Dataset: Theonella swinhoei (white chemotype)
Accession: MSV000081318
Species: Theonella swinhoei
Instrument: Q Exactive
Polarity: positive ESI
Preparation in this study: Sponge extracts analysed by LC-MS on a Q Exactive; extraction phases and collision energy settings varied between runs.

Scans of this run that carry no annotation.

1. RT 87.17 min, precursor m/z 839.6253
mz = 117.091 157.122 175.133 233.174 505.336 563.376 621.418 679.458 737.499 795.542
height = 1000 295 582 219 108 113 103 103 112 149

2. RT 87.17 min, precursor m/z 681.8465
mz = 157.122 175.133 233.175 359.028 495.266 496.269 505.334 551.328 621.418 679.459
height = 365 1000 502 213 558 230 204 222 217 601

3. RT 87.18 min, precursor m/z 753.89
mz = 227.200 233.174 389.250 447.292 505.334 563.376 621.418 679.460 737.502 738.504
height = 309 964 791 848 1000 826 865 785 699 309

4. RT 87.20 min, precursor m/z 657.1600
mz = 227.200 233.174 291.216 309.227 367.268 389.250 447.293 505.333 563.376 621.418
height = 207 1000 260 167 175 170 238 241 214 293

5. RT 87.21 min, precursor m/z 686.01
mz = 233.174 285.009 355.070 359.028 360.028 447.292 505.334 563.376 621.417 679.460
height = 1000 451 445 821 407 414 429 439 490 522

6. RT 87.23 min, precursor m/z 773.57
mz = 233.174 291.216 383.201 447.294 505.333 563.375 621.420 679.458 737.497 771.485
height = 1000 287 182 207 184 201 210 202 219 250

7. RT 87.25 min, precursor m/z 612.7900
mz = 133.086 157.122 175.133 227.200 233.174 285.009 286.010 299.062 355.070 356.070
height = 210 433 1000 169 438 473 175 189 263 184

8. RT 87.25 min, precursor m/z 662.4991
mz = 157.122 175.133 233.174 439.202 447.292 495.265 496.268 505.334 563.376 621.418
height = 415 1000 490 312 268 804 221 257 283 261

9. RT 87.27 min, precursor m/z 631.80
mz = 133.086 149.023 157.122 175.133 233.174 413.265 422.803 447.293 505.334 621.418
height = 125 183 403 1000 425 118 188 131 137 139

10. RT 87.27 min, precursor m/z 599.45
mz = 175.133 176.136 233.174 291.216 389.250 422.804 447.292 481.818 505.334 563.376
height = 1000 103 459 106 94 123 127 93 130 135

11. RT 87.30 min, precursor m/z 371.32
mz = 111.044 129.055 133.086 268.978 285.009 286.009 287.007 299.061 355.069 356.070
height = 195 273 48 124 1000 268 164 79 199 72

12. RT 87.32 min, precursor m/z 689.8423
mz = 149.023 157.122 175.133 233.174 291.216 447.292 505.334 563.378 621.418 679.458
height = 136 401 1000 493 124 145 131 138 162 163

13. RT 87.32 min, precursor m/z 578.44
mz = 175.133 219.211 233.174 237.221 285.008 367.269 389.250 477.821 478.822 495.833
height = 1000 211 492 139 124 145 118 675 119 640

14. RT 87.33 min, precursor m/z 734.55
mz = 227.200 233.174 291.215 389.249 447.292 505.336 563.372 621.418 679.456 734.541
height = 210 1000 251 180 283 330 256 290 314 159

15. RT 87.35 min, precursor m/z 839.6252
mz = 117.091 157.122 175.133 233.174 447.293 505.334 621.418 679.460 737.505 795.543
height = 1000 286 580 206 151 175 167 198 200 232

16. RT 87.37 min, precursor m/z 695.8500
mz = 233.174 291.217 331.209 389.250 447.292 505.333 563.376 621.418 679.461 680.460
height = 1000 313 288 752 808 949 681 646 601 227

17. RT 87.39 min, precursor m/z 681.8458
mz = 157.122 175.133 233.174 359.028 447.292 495.265 505.334 563.376 621.417 679.459
height = 375 964 525 270 271 559 271 257 255 1000

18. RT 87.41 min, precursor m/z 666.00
mz = 233.174 359.028 360.029 389.250 447.292 495.264 496.269 505.334 563.376 621.418
height = 883 1000 261 390 528 410 233 428 410 429

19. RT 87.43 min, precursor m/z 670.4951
mz = 149.023 157.122 175.133 227.200 233.174 285.009 359.028 389.250 447.292 563.376
height = 403 435 1000 791 488 341 218 219 260 214

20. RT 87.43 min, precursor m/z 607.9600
mz = 175.133 177.112 233.174 285.009 299.061 355.069 389.249 447.292 505.334 563.375
height = 1000 234 459 521 228 612 412 461 310 293

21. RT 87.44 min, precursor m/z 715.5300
mz = 227.200 233.174 291.216 309.226 389.250 447.291 505.334 563.376 621.419 679.460
height = 348 1000 250 167 206 227 233 269 262 270

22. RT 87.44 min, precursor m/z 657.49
mz = 227.200 233.174 291.216 309.227 367.269 389.250 447.292 505.333 563.375 621.418
height = 158 1000 236 153 177 225 315 297 287 319

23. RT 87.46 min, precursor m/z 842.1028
mz = 117.091 175.133 389.251 447.292 505.335 563.377 621.418 679.460 737.500 795.542
height = 1000 649 401 455 455 503 508 504 416 369

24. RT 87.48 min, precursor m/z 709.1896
mz = 149.023 157.122 159.138 175.133 176.136 227.200 233.174 291.216 679.460 707.487
height = 123 383 102 1000 107 272 505 109 104 128

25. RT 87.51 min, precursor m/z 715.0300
mz = 227.200 233.174 251.185 291.216 367.269 447.292 505.333 563.376 621.417 679.460
height = 254 1000 151 227 146 167 177 193 209 244

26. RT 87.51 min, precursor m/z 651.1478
mz = 149.023 157.122 159.138 175.133 176.136 233.175 263.082 291.216 447.294 563.374
height = 134 448 87 1000 116 507 110 93 85 88

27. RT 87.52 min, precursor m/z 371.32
mz = 111.044 129.055 147.065 268.977 285.009 286.009 287.007 299.061 355.069 356.070
height = 236 300 57 114 1000 275 172 86 191 65

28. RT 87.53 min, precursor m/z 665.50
mz = 233.174 285.009 359.028 389.251 447.292 495.266 496.270 505.336 563.378 663.462
height = 679 171 1000 168 203 498 218 245 233 219

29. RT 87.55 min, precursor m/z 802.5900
mz = 233.174 301.141 413.266 414.269 447.292 563.375 621.419 679.461 737.500 795.541
height = 303 193 1000 190 128 108 117 135 134 148

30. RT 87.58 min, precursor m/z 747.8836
mz = 157.122 175.133 233.175 389.250 447.293 505.334 563.377 621.418 679.459 737.502
height = 348 1000 494 133 157 166 155 168 176 169

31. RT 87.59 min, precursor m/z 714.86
mz = 227.201 233.174 234.178 291.217 367.269 447.292 505.336 563.377 621.419 679.459
height = 336 1000 138 223 181 196 195 171 202 192

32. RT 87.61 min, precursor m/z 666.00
mz = 233.174 291.216 359.028 389.250 447.292 495.266 496.270 505.335 563.377 621.417
height = 768 193 1000 452 597 401 244 513 500 423

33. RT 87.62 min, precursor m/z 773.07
mz = 233.175 291.216 383.203 447.293 505.333 563.374 621.417 679.460 737.505 771.486
height = 1000 283 177 159 170 214 199 197 172 281

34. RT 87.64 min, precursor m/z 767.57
mz = 159.138 175.133 176.136 185.081 233.174 291.211 495.440 523.472 679.460 737.498
height = 106 1000 107 125 517 88 120 102 84 92

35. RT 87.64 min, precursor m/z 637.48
mz = 176.136 189.112 231.159 233.174 313.199 389.250 447.293 505.336 563.377 621.420
height = 205 224 454 1000 201 579 524 413 405 357

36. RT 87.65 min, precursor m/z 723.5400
mz = 233.175 291.214 309.226 367.268 389.251 447.293 505.334 563.377 621.417 679.461
height = 1000 204 186 209 341 465 458 458 499 459

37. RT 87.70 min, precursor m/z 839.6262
mz = 117.091 157.122 175.133 447.292 505.335 563.375 621.416 679.459 737.501 795.543
height = 1000 333 576 302 260 281 264 334 302 267

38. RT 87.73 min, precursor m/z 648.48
mz = 233.174 234.178 291.216 389.251 441.291 447.292 505.334 563.377 621.417 622.424
height = 1000 159 221 202 276 303 243 289 348 172

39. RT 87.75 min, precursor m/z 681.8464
mz = 157.122 175.133 233.175 447.292 495.266 496.268 505.335 563.377 621.419 679.460
height = 351 1000 482 285 508 236 272 268 305 793

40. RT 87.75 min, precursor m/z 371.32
mz = 111.044 129.055 268.977 285.009 286.010 287.007 299.061 355.069 356.070 357.068
height = 157 217 130 1000 264 164 79 183 78 60

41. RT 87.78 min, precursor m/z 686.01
mz = 233.175 359.027 389.251 447.291 505.334 563.376 621.418 679.459 683.433 684.438
height = 1000 788 588 744 656 668 711 687 805 956

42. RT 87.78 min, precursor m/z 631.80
mz = 149.023 157.122 175.133 233.175 377.805 413.266 422.803 423.805 426.796 485.811
height = 241 343 830 290 247 300 1000 325 237 257

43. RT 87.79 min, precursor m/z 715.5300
mz = 227.200 233.175 291.216 367.267 389.251 447.293 505.334 563.376 621.419 679.460
height = 464 1000 237 156 272 409 375 321 367 458

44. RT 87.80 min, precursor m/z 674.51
mz = 227.200 228.204 233.174 234.177 291.216 367.267 447.292 505.333 563.377 621.418
height = 546 103 1000 102 181 117 112 134 138 113

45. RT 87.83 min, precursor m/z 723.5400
mz = 233.175 291.213 309.227 367.268 389.250 447.292 505.334 563.376 621.418 679.459
height = 1000 204 185 195 336 456 463 496 439 465

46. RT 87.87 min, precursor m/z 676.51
mz = 233.174 247.205 291.217 291.230 389.250 447.292 505.332 563.375 621.417 676.504
height = 1000 185 199 167 148 343 289 354 352 141

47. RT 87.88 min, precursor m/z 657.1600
mz = 227.200 233.175 291.217 309.227 389.251 425.310 447.292 505.334 563.377 621.417
height = 212 1000 241 221 204 150 287 280 323 336

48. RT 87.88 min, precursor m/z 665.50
mz = 233.174 359.028 389.251 447.293 495.267 496.267 505.335 563.376 621.418 663.462
height = 922 1000 512 672 553 299 604 563 479 278

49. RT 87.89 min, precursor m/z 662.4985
mz = 157.122 175.133 233.174 439.203 447.293 495.266 496.269 505.334 563.376 621.418
height = 339 820 399 385 278 1000 308 284 292 291

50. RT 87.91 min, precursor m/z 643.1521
mz = 157.122 175.133 233.174 253.141 413.265 447.292 505.335 563.377 621.417 641.433
height = 186 483 226 458 301 187 180 167 185 1000

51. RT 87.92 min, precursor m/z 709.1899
mz = 149.023 157.122 159.138 175.133 227.200 233.174 291.216 621.417 679.460 707.490
height = 119 393 116 1000 297 471 127 131 132 202

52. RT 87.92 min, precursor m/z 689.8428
mz = 149.023 157.122 175.133 233.174 389.250 447.292 505.334 563.376 621.419 679.459
height = 165 399 1000 497 121 155 184 150 155 185

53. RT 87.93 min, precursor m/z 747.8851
mz = 157.122 175.133 184.073 233.174 447.293 505.335 563.376 621.418 679.460 737.501
height = 406 1000 187 517 177 165 201 170 203 210

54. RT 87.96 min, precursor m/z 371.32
mz = 111.044 129.055 268.978 285.009 286.010 287.007 299.061 355.069 356.070 357.068
height = 162 228 134 1000 262 167 85 199 63 47

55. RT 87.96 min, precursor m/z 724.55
mz = 233.174 331.209 389.250 447.292 505.334 506.341 563.376 621.417 679.459 680.461
height = 1000 225 742 933 833 211 834 772 800 260

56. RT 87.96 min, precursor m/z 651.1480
mz = 149.023 157.122 159.138 175.133 176.136 177.112 233.175 263.082 291.215 649.454
height = 160 476 85 1000 126 85 485 87 96 95

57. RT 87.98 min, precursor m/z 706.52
mz = 227.200 233.174 291.216 389.250 447.292 505.335 563.376 621.418 679.460 680.463
height = 491 1000 294 244 355 301 317 387 409 193

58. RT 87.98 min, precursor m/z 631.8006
mz = 133.086 149.023 157.122 175.133 233.174 422.803 447.293 505.334 563.376 621.418
height = 148 135 411 1000 404 204 148 134 149 142

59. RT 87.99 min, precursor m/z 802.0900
mz = 233.175 301.141 413.266 447.293 505.335 563.375 621.417 679.459 737.502 795.543
height = 348 205 1000 176 167 191 187 196 225 208

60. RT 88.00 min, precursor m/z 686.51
mz = 233.174 285.010 355.070 359.028 360.028 447.292 505.336 563.376 621.416 679.458
height = 1000 305 259 468 282 343 326 303 364 395
